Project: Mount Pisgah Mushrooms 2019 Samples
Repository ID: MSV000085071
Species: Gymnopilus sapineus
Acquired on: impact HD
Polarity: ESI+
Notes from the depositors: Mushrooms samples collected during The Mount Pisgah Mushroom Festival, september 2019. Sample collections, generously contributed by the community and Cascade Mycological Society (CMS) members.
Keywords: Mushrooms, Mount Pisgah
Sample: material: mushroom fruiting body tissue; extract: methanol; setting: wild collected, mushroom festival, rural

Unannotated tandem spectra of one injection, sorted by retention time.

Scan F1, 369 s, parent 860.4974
mz <- c(109.0749, 121.0769, 123.0905, 135.0933, 147.0942, 149.1110, 159.0951, 161.1102, 163.1267, 177.1432, 189.1448, 191.1605, 203.1597, 286.0911, 346.1182, 347.1208, 639.3842, 860.4971)
intensity <- c(2, 1, 1, 1, 1, 2, 1, 1, 1, 1, 1, 1, 1, 1, 8, 1, 1, 100)

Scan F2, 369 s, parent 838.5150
mz <- c(180.0826, 189.1455, 228.0858, 229.0896, 246.0990, 256.0827, 257.0874, 264.1093, 288.1108, 289.1129, 295.2295, 296.2324, 306.1221, 307.1250, 324.1335, 437.3352, 438.3382, 820.5032)
intensity <- c(21, 8, 100, 14, 11, 82, 14, 17, 79, 13, 31, 10, 83, 13, 32, 29, 12, 8)

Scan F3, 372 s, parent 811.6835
mz <- c(811.6821)
intensity <- c(100)

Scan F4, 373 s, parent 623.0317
mz <- c(289.9312, 291.9259, 331.9442, 351.9522, 353.9420, 393.9624, 395.9637, 413.9688, 415.9643, 455.9815, 457.9770, 475.9861, 477.9847, 478.9831, 540.0031, 541.0071, 558.0156, 623.0319)
intensity <- c(4, 4, 9, 5, 5, 15, 4, 10, 9, 16, 5, 14, 33, 4, 88, 9, 28, 100)

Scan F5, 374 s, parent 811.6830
mz <- c(811.6827)
intensity <- c(100)

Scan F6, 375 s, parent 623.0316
mz <- c(289.9289, 331.9422, 351.9501, 353.9467, 373.9561, 393.9643, 413.9695, 415.9661, 455.9836, 457.9796, 475.9894, 477.9857, 540.0031, 541.0034, 558.0146, 623.0313)
intensity <- c(4, 7, 5, 4, 4, 19, 15, 12, 16, 5, 19, 33, 87, 9, 28, 100)

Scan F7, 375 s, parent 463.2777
mz <- c(131.0239, 355.2152, 356.2193, 357.2208, 373.2282, 463.2768)
intensity <- c(1, 36, 9, 1, 1, 100)

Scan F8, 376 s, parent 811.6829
mz <- c(107.0581, 118.0609, 119.0587, 124.0148, 149.1092, 161.1123, 177.1426, 184.0554, 207.9823, 335.2067, 407.3227, 463.2768, 464.2791, 682.6252, 725.6325, 808.5121, 809.6638, 811.6833)
intensity <- c(1, 1, 1, 1, 1, 1, 2, 4, 1, 1, 1, 11, 1, 2, 1, 2, 9, 100)

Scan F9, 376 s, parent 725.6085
mz <- c(725.6075)
intensity <- c(100)

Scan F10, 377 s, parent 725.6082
mz <- c(725.6078)
intensity <- c(100)

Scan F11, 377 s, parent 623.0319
mz <- c(289.9305, 331.9431, 351.9519, 393.9623, 395.9655, 413.9750, 415.9665, 455.9841, 457.9775, 475.9907, 477.9844, 540.0033, 541.0049, 558.0142, 623.0320)
intensity <- c(5, 7, 6, 20, 4, 12, 12, 16, 5, 19, 32, 85, 9, 25, 100)

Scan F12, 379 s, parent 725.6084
mz <- c(723.5851, 725.6078)
intensity <- c(1, 100)

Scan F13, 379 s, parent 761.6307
mz <- c(95.0582, 105.0421, 153.1047, 163.1284, 184.0550, 239.2179, 263.2210, 337.2627, 575.5016, 576.5091, 577.5034, 599.5092, 600.5013, 621.4933, 758.5257, 759.4697, 759.6060, 761.6301)
intensity <- c(2, 1, 1, 2, 4, 1, 3, 2, 20, 5, 2, 1, 2, 1, 1, 1, 3, 100)

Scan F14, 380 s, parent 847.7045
mz <- c(130.0410, 184.0553, 267.0977, 295.0958, 295.2391, 313.1078, 314.1079, 331.1186, 332.1200, 437.1887, 437.3403, 463.2752, 463.3087, 589.4957, 845.5060, 845.6155, 845.6856, 847.7040)
intensity <- c(1, 2, 1, 1, 2, 2, 2, 3, 1, 2, 1, 1, 2, 1, 1, 2, 8, 100)

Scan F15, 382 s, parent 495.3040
mz <- c(81.0431, 97.0388, 106.0465, 135.0907, 163.0482, 277.1670, 282.2664, 355.2172, 356.2181, 357.2261, 404.3762, 405.4104, 463.2775, 492.3048, 493.2320, 493.3179, 495.3054)
intensity <- c(1, 1, 1, 1, 1, 2, 2, 28, 6, 2, 1, 1, 1, 1, 1, 2, 100)

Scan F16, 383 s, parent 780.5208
mz <- c(175.1288, 179.1224, 184.0540, 185.0568, 261.1738, 303.2208, 304.2234, 306.2657, 337.2617, 359.2493, 360.2530, 475.2423, 599.4984, 639.4987, 640.5009, 641.5037, 777.6287, 778.6246)
intensity <- c(11, 5, 100, 5, 5, 34, 9, 5, 7, 50, 15, 7, 5, 91, 47, 9, 14, 9)

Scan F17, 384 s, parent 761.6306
mz <- c(95.0579, 109.0768, 119.0622, 184.0540, 239.2197, 263.2237, 313.2599, 337.2579, 575.5041, 576.5067, 577.5060, 599.4977, 600.5106, 601.5190, 758.6052, 759.5180, 759.6033, 761.6305)
intensity <- c(2, 3, 2, 6, 2, 2, 2, 2, 33, 9, 4, 5, 5, 3, 2, 2, 4, 100)

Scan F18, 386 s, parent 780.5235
mz <- c(86.0680, 124.9767, 175.1291, 184.0543, 185.0583, 207.9816, 303.2195, 337.2637, 359.2480, 360.2539, 597.4884, 599.5032, 600.5132, 638.3890, 639.4973, 640.5061, 777.6231, 778.6282)
intensity <- c(4, 2, 4, 100, 8, 4, 9, 3, 11, 3, 2, 8, 2, 4, 19, 10, 15, 8)

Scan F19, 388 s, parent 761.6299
mz <- c(81.0398, 83.0553, 137.1068, 184.0553, 263.2237, 274.2401, 573.4836, 575.5015, 576.5061, 577.5150, 599.5071, 600.5109, 601.5052, 758.4225, 759.4531, 759.4982, 759.6075, 761.6284)
intensity <- c(2, 2, 2, 8, 2, 2, 2, 30, 8, 3, 4, 7, 5, 2, 2, 2, 3, 100)

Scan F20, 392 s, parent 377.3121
mz <- c(83.0556, 107.0617, 121.0764, 142.0551, 149.1083, 157.0794, 158.0827, 159.0950, 160.1018, 171.0979, 209.1169, 211.1310, 225.1534, 250.1544, 252.1674, 253.1786, 375.2973, 377.3115)
intensity <- c(7, 5, 6, 9, 8, 100, 9, 49, 9, 6, 5, 4, 4, 5, 5, 5, 13, 59)

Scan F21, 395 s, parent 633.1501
mz <- c(105.0406, 122.0749, 173.0749, 173.1129, 177.1437, 199.1414, 205.0636, 285.9949, 299.0522, 355.0610, 356.0611, 357.0603, 409.3346, 425.3398, 427.3569, 439.3445, 631.4637, 633.1498)
intensity <- c(4, 2, 3, 3, 2, 2, 3, 2, 3, 4, 3, 4, 3, 2, 2, 2, 4, 100)

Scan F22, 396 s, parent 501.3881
mz <- c(86.0685, 236.1312, 237.1368, 357.2337, 372.2570, 457.2251, 498.3598, 498.3916, 499.2499, 499.2989, 499.3676, 501.3882)
intensity <- c(6, 3, 3, 3, 3, 3, 31, 24, 3, 3, 23, 100)

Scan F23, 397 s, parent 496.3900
mz <- c(86.0679, 105.0437, 109.0742, 116.0268, 189.1436, 209.1729, 210.1742, 280.1942, 317.2041, 345.2349, 356.2274, 357.2309, 371.2530, 372.2601, 397.3374, 494.3352, 494.5621, 496.3897)
intensity <- c(3, 1, 1, 1, 1, 1, 1, 3, 2, 1, 9, 2, 8, 2, 1, 2, 1, 100)

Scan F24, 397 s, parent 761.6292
mz <- c(123.0905, 137.1087, 184.0547, 263.2241, 264.2234, 337.2640, 575.5030, 576.5076, 577.5081, 599.5046, 600.5060, 601.5103, 617.4539, 758.5254, 758.5780, 759.5337, 759.6096, 761.6301)
intensity <- c(2, 2, 6, 2, 2, 2, 21, 8, 2, 3, 8, 5, 2, 2, 2, 1, 4, 100)

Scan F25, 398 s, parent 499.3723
mz <- c(277.1622, 356.2297, 357.2321, 371.2504, 372.2500, 496.3899, 497.3938, 499.3720)
intensity <- c(1, 2, 1, 2, 1, 20, 12, 100)

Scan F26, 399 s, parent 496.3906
mz <- c(85.0378, 109.0750, 121.0820, 123.0936, 135.0924, 149.1087, 191.1604, 205.1788, 209.1724, 210.1763, 223.1917, 277.1652, 317.2025, 356.2305, 357.2320, 371.2513, 372.2584, 496.3907)
intensity <- c(3, 3, 2, 3, 4, 7, 3, 4, 23, 5, 5, 8, 3, 7, 4, 10, 3, 100)

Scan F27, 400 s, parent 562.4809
mz <- c(71.0548, 86.0673, 87.0719, 88.0835, 137.0342, 209.0630, 209.1718, 231.0855, 277.1693, 282.2687, 310.2992, 403.2899, 409.2154, 499.3621, 559.3758, 559.5118, 560.3773, 560.5121)
intensity <- c(5, 35, 3, 5, 3, 3, 3, 3, 3, 11, 6, 3, 4, 3, 100, 17, 61, 10)

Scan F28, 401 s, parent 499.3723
mz <- c(86.0673, 95.0565, 109.0763, 122.0704, 137.0359, 145.0862, 159.0979, 200.1241, 236.1372, 356.2274, 357.2356, 371.2509, 372.2570, 496.3922, 497.2705, 497.3114, 497.3957, 499.3713)
intensity <- c(5, 2, 3, 2, 3, 3, 4, 3, 3, 12, 7, 9, 8, 77, 3, 3, 51, 100)

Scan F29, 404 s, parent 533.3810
mz <- c(86.0704, 104.9742, 117.0073, 145.0055, 146.0110, 149.0372, 177.0353, 178.0410, 233.1376, 262.2379, 282.2682, 361.1799, 363.1535, 365.0943, 406.3920, 495.3006, 531.3374, 531.3768)
intensity <- c(5, 4, 8, 30, 5, 4, 100, 7, 4, 6, 9, 5, 4, 4, 8, 7, 6, 14)

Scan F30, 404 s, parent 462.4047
mz <- c(86.0687, 111.0590, 161.1237, 177.0747, 283.2175, 284.2238, 322.2413, 323.2473, 337.2650, 338.2691, 462.4039)
intensity <- c(2, 1, 1, 1, 3, 1, 8, 2, 11, 5, 100)

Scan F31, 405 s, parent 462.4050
mz <- c(86.0673, 104.0803, 105.0417, 122.0703, 151.1358, 176.0450, 281.0353, 283.2158, 322.2413, 323.2523, 336.2654, 337.2668, 338.2752, 349.2770, 460.2401, 462.4040)
intensity <- c(2, 1, 2, 1, 1, 1, 1, 2, 12, 2, 2, 14, 3, 1, 1, 100)

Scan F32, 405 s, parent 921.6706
mz <- c(177.1428, 313.1102, 326.0493, 342.2787, 357.1825, 411.3668, 479.2050, 575.5091, 576.5128, 599.4959, 715.4123, 721.3815, 741.4371, 885.6512, 903.6585, 904.6699, 919.5573, 921.6691)
intensity <- c(3, 2, 6, 2, 2, 2, 2, 2, 2, 2, 2, 3, 2, 2, 5, 4, 2, 100)

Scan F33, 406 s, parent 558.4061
mz <- c(86.0675, 87.0714, 95.0585, 105.0408, 173.1165, 191.0865, 249.0579, 305.1210, 315.1658, 339.1573, 361.1831, 362.1884, 417.2482, 418.2493, 473.3116, 474.3148, 555.3848, 555.4584)
intensity <- c(100, 10, 2, 3, 2, 2, 2, 4, 2, 2, 20, 4, 13, 5, 10, 2, 2, 2)

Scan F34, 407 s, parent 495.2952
mz <- c(86.0683, 98.9577, 123.0905, 133.0807, 172.0975, 204.0685, 233.1028, 253.1822, 311.2808, 371.2488, 435.3248, 437.3409, 463.2809, 464.2780, 493.2259, 493.3059, 493.3534, 495.2958)
intensity <- c(3, 1, 2, 1, 2, 2, 1, 1, 1, 2, 1, 2, 1, 2, 3, 2, 2, 100)

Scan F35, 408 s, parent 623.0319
mz <- c(289.9309, 331.9414, 351.9516, 393.9633, 413.9689, 415.9669, 455.9833, 457.9772, 475.9886, 477.9851, 540.0043, 541.0071, 558.0147, 623.0312)
intensity <- c(7, 8, 6, 14, 11, 10, 15, 6, 18, 32, 85, 8, 25, 100)

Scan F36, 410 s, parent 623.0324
mz <- c(289.9315, 291.9271, 331.9437, 351.9505, 393.9623, 413.9716, 415.9654, 455.9813, 457.9788, 475.9875, 477.9854, 540.0034, 541.0050, 558.0153, 623.0311)
intensity <- c(6, 5, 8, 7, 20, 11, 9, 15, 5, 17, 32, 92, 10, 24, 100)

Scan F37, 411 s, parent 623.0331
mz <- c(269.9233, 289.9303, 331.9440, 351.9526, 353.9481, 393.9641, 395.9556, 413.9718, 415.9680, 416.9461, 455.9844, 457.9788, 475.9897, 477.9860, 540.0041, 541.0067, 558.0151, 623.0322)
intensity <- c(5, 7, 10, 10, 5, 17, 5, 12, 13, 4, 18, 7, 23, 36, 98, 10, 32, 100)

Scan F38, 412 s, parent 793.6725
mz <- c(86.0677, 105.0422, 118.0591, 123.0912, 124.0182, 149.1097, 174.0663, 184.0507, 191.0905, 207.9788, 319.2112, 599.5016, 611.4583, 655.4925, 736.5377, 737.5321, 791.5387, 793.6746)
intensity <- c(4, 5, 3, 7, 3, 4, 3, 7, 3, 4, 7, 4, 5, 11, 11, 4, 6, 100)

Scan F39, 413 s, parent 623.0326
mz <- c(269.9235, 289.9321, 290.9139, 311.9386, 331.9418, 351.9501, 393.9645, 395.9572, 413.9710, 415.9651, 455.9846, 457.9798, 475.9910, 477.9855, 540.0035, 541.0073, 558.0156, 623.0315)
intensity <- c(6, 6, 5, 5, 11, 9, 17, 4, 16, 15, 18, 6, 18, 41, 89, 11, 33, 100)

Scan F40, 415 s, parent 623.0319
mz <- c(269.9236, 289.9342, 331.9418, 353.9476, 393.9635, 413.9686, 415.9653, 455.9824, 457.9804, 475.9885, 477.9854, 540.0035, 541.0082, 558.0150, 623.0307)
intensity <- c(4, 4, 6, 4, 15, 9, 10, 14, 4, 15, 28, 79, 7, 29, 100)

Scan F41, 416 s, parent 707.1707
mz <- c(86.0681, 135.0907, 181.0614, 223.0434, 224.0533, 299.0482, 300.0534, 301.0549, 355.0597, 356.0584, 357.0580, 372.0990, 607.3904, 613.4819, 622.0319, 704.4686, 705.5000, 707.1696)
intensity <- c(6, 2, 2, 3, 3, 3, 3, 3, 5, 3, 8, 2, 2, 2, 2, 4, 7, 100)

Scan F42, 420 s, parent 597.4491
mz <- c(81.0408, 86.0671, 137.0383, 176.0457, 263.2185, 299.1865, 300.1888, 303.2198, 304.2188, 317.1977, 318.2013, 319.2042, 380.7056, 479.2272, 579.4423, 580.4238, 595.3823, 597.4479)
intensity <- c(1, 1, 1, 2, 2, 16, 5, 4, 2, 100, 18, 2, 1, 2, 3, 2, 14, 42)

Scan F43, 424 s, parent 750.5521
mz <- c(750.5515)
intensity <- c(100)

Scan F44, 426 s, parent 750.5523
mz <- c(496.3205, 750.5519)
intensity <- c(1, 100)

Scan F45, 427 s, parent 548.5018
mz <- c(79.0236, 86.0683, 105.0429, 108.0536, 135.0932, 147.0943, 259.2283, 260.2335, 264.2511, 272.2447, 276.2549, 277.2573, 294.2703, 295.2747, 368.3063, 530.4846, 545.4066, 545.4388)
intensity <- c(4, 5, 6, 7, 7, 4, 15, 4, 6, 9, 100, 23, 10, 7, 7, 7, 6, 4)

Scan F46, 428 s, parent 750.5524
mz <- c(496.3198, 750.5520)
intensity <- c(1, 100)

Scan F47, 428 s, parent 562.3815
mz <- c(86.0674, 87.0725, 88.0839, 162.0284, 191.0125, 276.2504, 282.2653, 299.2961, 310.2998, 327.3246, 328.3309, 363.1598, 559.3745, 559.4283, 559.5159, 560.4022, 560.4757, 560.5204)
intensity <- c(100, 2, 7, 2, 2, 2, 11, 3, 12, 1, 2, 2, 5, 3, 12, 2, 2, 9)

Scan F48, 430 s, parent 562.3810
mz <- c(86.0676, 87.0709, 88.0834, 105.0418, 123.0165, 137.0350, 145.0518, 162.0289, 175.0086, 282.2663, 310.3003, 559.3766, 559.4322, 559.5146, 560.3806, 560.5188)
intensity <- c(100, 9, 5, 2, 2, 2, 2, 2, 2, 9, 13, 3, 2, 21, 2, 7)

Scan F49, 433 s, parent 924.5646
mz <- c(163.9907, 206.0022, 290.0265, 291.0320, 308.0381, 326.0501, 327.0545, 599.5033, 600.5093, 621.4830, 719.4624, 762.5019, 888.5397, 889.5501, 903.6597, 921.6708, 922.6739, 924.5630)
intensity <- c(6, 12, 29, 6, 15, 100, 14, 13, 6, 11, 8, 6, 7, 6, 4, 60, 34, 43)

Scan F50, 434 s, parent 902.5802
mz <- c(109.0747, 123.0908, 149.1094, 188.0712, 220.0202, 250.0324, 263.2236, 268.0484, 286.0570, 304.0715, 599.4404, 599.5021, 600.5054, 601.5097, 818.5356, 866.5539, 884.5694, 902.5788)
intensity <- c(2, 3, 2, 4, 10, 3, 7, 2, 2, 4, 2, 100, 35, 9, 3, 3, 2, 4)

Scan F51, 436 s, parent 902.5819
mz <- c(123.0920, 147.0925, 152.0491, 163.1268, 175.1273, 188.0726, 220.0202, 245.2109, 263.2225, 268.0414, 286.0545, 304.0673, 599.5037, 600.5062, 601.5125, 818.5349, 866.5588, 902.5826)
intensity <- c(4, 3, 6, 4, 4, 5, 12, 3, 6, 5, 6, 5, 100, 54, 10, 4, 6, 5)

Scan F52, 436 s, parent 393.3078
mz <- c(69.0392, 135.0920, 157.0804, 173.0757, 183.0974, 184.9609, 197.1151, 209.1168, 211.1308, 215.1294, 224.1400, 241.1441, 253.1450, 267.1611, 268.1682, 269.1715, 270.1733, 393.3072)
intensity <- c(3, 3, 4, 8, 5, 3, 4, 4, 4, 4, 6, 3, 16, 8, 100, 28, 3, 57)

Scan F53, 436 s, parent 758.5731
mz <- c(86.0670, 120.9414, 147.0951, 149.1140, 163.9879, 184.0537, 185.0576, 337.2671, 411.3575, 427.3515, 479.2411, 575.4990, 599.5029, 600.5045, 601.5215, 617.4540, 756.5134, 758.5707)
intensity <- c(2, 1, 1, 1, 3, 100, 9, 2, 2, 1, 1, 2, 12, 3, 2, 2, 1, 7)

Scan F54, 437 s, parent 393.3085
mz <- c(145.0773, 171.0961, 173.0773, 183.0967, 197.1136, 211.1292, 214.1174, 215.1268, 224.1392, 227.1262, 241.1431, 253.1451, 254.1474, 267.1602, 268.1684, 269.1722, 270.1761, 393.3085)
intensity <- c(3, 3, 3, 6, 4, 4, 3, 5, 4, 3, 6, 17, 5, 9, 100, 23, 4, 54)

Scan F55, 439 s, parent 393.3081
mz <- c(69.0390, 109.0747, 171.0954, 173.0758, 183.0975, 197.1134, 199.0937, 209.1144, 214.1171, 215.1262, 224.1390, 241.1437, 253.1446, 254.1485, 267.1609, 268.1684, 269.1732, 393.3071)
intensity <- c(4, 6, 4, 4, 5, 4, 4, 5, 5, 5, 7, 6, 19, 6, 8, 100, 26, 49)

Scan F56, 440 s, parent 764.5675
mz <- c(86.0684, 149.1126, 151.1267, 163.9889, 184.0532, 237.1333, 334.2716, 496.3163, 576.5056, 621.4992, 718.4680, 761.4789, 761.6300, 762.5559, 762.6360, 764.5698)
intensity <- c(2, 1, 1, 2, 4, 1, 1, 1, 2, 1, 1, 1, 14, 2, 7, 100)

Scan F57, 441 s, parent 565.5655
mz <- c(86.0667, 122.0721, 281.2823, 282.2670, 283.2716, 284.2712, 299.2949, 300.3000, 309.3153, 310.3000, 311.3024, 312.3075, 327.3263, 328.3324, 527.4044, 562.4142, 563.3072, 565.5641)
intensity <- c(6, 2, 24, 94, 17, 2, 22, 3, 18, 100, 16, 3, 28, 6, 2, 2, 2, 8)

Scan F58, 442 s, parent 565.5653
mz <- c(86.0663, 87.0685, 105.0417, 281.2820, 282.2675, 283.2705, 284.2751, 299.2943, 300.2942, 309.3153, 310.2996, 311.3043, 312.3071, 327.3269, 328.3282, 429.3297, 563.3760, 565.5660)
intensity <- c(2, 2, 2, 16, 100, 27, 3, 23, 4, 18, 99, 20, 4, 27, 4, 2, 2, 10)

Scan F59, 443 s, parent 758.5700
mz <- c(124.9744, 135.0939, 154.9886, 163.9861, 184.0541, 185.0578, 263.2236, 264.2256, 575.5020, 599.5009, 600.5052, 601.5155, 602.5134, 755.4587, 755.5193, 755.5785, 756.5500, 758.5735)
intensity <- c(1, 1, 2, 3, 100, 6, 1, 1, 2, 12, 3, 2, 1, 1, 1, 1, 2, 9)

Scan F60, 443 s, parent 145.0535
mz <- c(62.8969, 77.0105, 86.0667, 105.0182, 121.9443, 128.0253, 129.0245, 145.0516)
intensity <- c(8, 8, 4, 4, 9, 100, 14, 26)

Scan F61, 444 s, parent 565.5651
mz <- c(86.0684, 87.0730, 281.2819, 282.2666, 283.2703, 284.2741, 299.2933, 300.2961, 301.3038, 309.3156, 310.2997, 311.3027, 312.3042, 327.3267, 328.3307, 548.5589, 563.3904, 565.5634)
intensity <- c(4, 2, 19, 100, 21, 2, 25, 4, 2, 17, 91, 23, 4, 25, 5, 2, 2, 8)

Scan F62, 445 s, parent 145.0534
mz <- c(62.8966, 101.0126, 105.0170, 121.9412, 128.0252, 129.0222, 130.0175, 131.9360, 145.0529)
intensity <- c(8, 7, 4, 10, 100, 18, 5, 3, 26)

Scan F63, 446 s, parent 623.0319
mz <- c(245.9197, 329.9453, 331.9468, 351.9500, 353.9467, 393.9605, 413.9728, 415.9671, 455.9812, 475.9911, 477.9857, 540.0043, 541.0083, 558.0141, 559.0198, 621.4477, 623.0319)
intensity <- c(5, 4, 9, 6, 6, 16, 9, 10, 11, 17, 25, 74, 11, 26, 4, 38, 100)

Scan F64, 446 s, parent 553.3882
mz <- c(80.9183, 96.0546, 97.0741, 108.0569, 109.0750, 135.0897, 137.1084, 169.0814, 255.1037, 258.2282, 262.2420, 276.2563, 313.1703, 550.6248, 551.3519, 551.5634, 551.6313, 553.3869)
intensity <- c(6, 6, 6, 10, 5, 6, 6, 5, 6, 5, 20, 20, 51, 100, 78, 6, 38, 19)

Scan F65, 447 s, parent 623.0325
mz <- c(125.9683, 269.9232, 289.9300, 331.9432, 351.9506, 353.9501, 393.9623, 413.9709, 415.9651, 455.9845, 475.9905, 477.9865, 478.9803, 540.0034, 541.0074, 558.0149, 621.4487, 623.0306)
intensity <- c(5, 5, 6, 9, 6, 5, 17, 16, 12, 18, 17, 36, 4, 81, 12, 28, 41, 100)

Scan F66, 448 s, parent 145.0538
mz <- c(62.8976, 64.8960, 77.0120, 101.0094, 121.9406, 128.0256, 129.0244, 131.9380, 145.0546)
intensity <- c(8, 4, 5, 7, 10, 100, 18, 4, 20)

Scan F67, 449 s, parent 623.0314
mz <- c(125.9668, 289.9317, 311.9370, 331.9425, 351.9512, 353.9448, 393.9639, 413.9692, 415.9670, 455.9820, 457.9840, 475.9874, 477.9841, 540.0052, 541.0078, 558.0129, 621.4538, 623.0310)
intensity <- c(4, 10, 5, 10, 6, 5, 20, 17, 15, 21, 7, 20, 41, 100, 12, 32, 5, 100)

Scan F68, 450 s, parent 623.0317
mz <- c(86.0684, 269.9232, 287.9315, 289.9308, 290.9130, 331.9404, 351.9532, 393.9633, 413.9697, 415.9659, 455.9809, 475.9878, 477.9859, 540.0024, 541.0056, 558.0150, 621.4425, 623.0314)
intensity <- c(5, 4, 6, 6, 4, 9, 8, 18, 14, 13, 19, 14, 36, 84, 9, 20, 7, 100)

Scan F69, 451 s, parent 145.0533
mz <- c(62.8969, 98.0690, 105.0222, 121.9409, 123.9412, 128.0251, 129.0224, 131.9373, 145.0538)
intensity <- c(10, 4, 4, 8, 5, 100, 34, 8, 20)

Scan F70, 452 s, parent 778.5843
mz <- c(146.9608, 155.0864, 184.0538, 185.0557, 371.0906, 411.3626, 423.2646, 575.5037, 597.4842, 598.4823, 627.2700, 639.4942, 721.4764, 722.4877, 775.5906, 775.6663, 776.6516, 778.5828)
intensity <- c(2, 1, 35, 2, 1, 1, 1, 1, 3, 1, 1, 1, 1, 1, 1, 1, 1, 100)

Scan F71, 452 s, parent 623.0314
mz <- c(86.0676, 269.9244, 309.9376, 331.9467, 351.9548, 371.9569, 393.9646, 395.9624, 413.9699, 415.9622, 455.9812, 457.9809, 475.9899, 477.9848, 540.0020, 541.0112, 558.0139, 623.0327)
intensity <- c(4, 4, 4, 11, 7, 6, 16, 5, 11, 13, 14, 6, 21, 26, 100, 9, 31, 91)

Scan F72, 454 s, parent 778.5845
mz <- c(86.0678, 146.9596, 184.0542, 185.0574, 575.4968, 597.4860, 598.4852, 639.4965, 721.4785, 778.5836)
intensity <- c(1, 1, 17, 1, 1, 1, 1, 1, 1, 100)

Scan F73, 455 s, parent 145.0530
mz <- c(62.8995, 64.8954, 74.9932, 101.0096, 103.9309, 119.0223, 121.9409, 128.0244, 129.0208, 131.9362, 145.0524)
intensity <- c(15, 13, 5, 5, 5, 5, 8, 100, 21, 7, 31)

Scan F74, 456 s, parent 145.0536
mz <- c(62.8972, 77.0094, 98.0718, 100.0838, 103.9265, 105.0161, 119.0242, 121.9410, 128.0248, 129.0256, 130.0304, 131.9382, 145.0533)
intensity <- c(16, 4, 5, 4, 7, 7, 6, 8, 100, 25, 5, 6, 25)
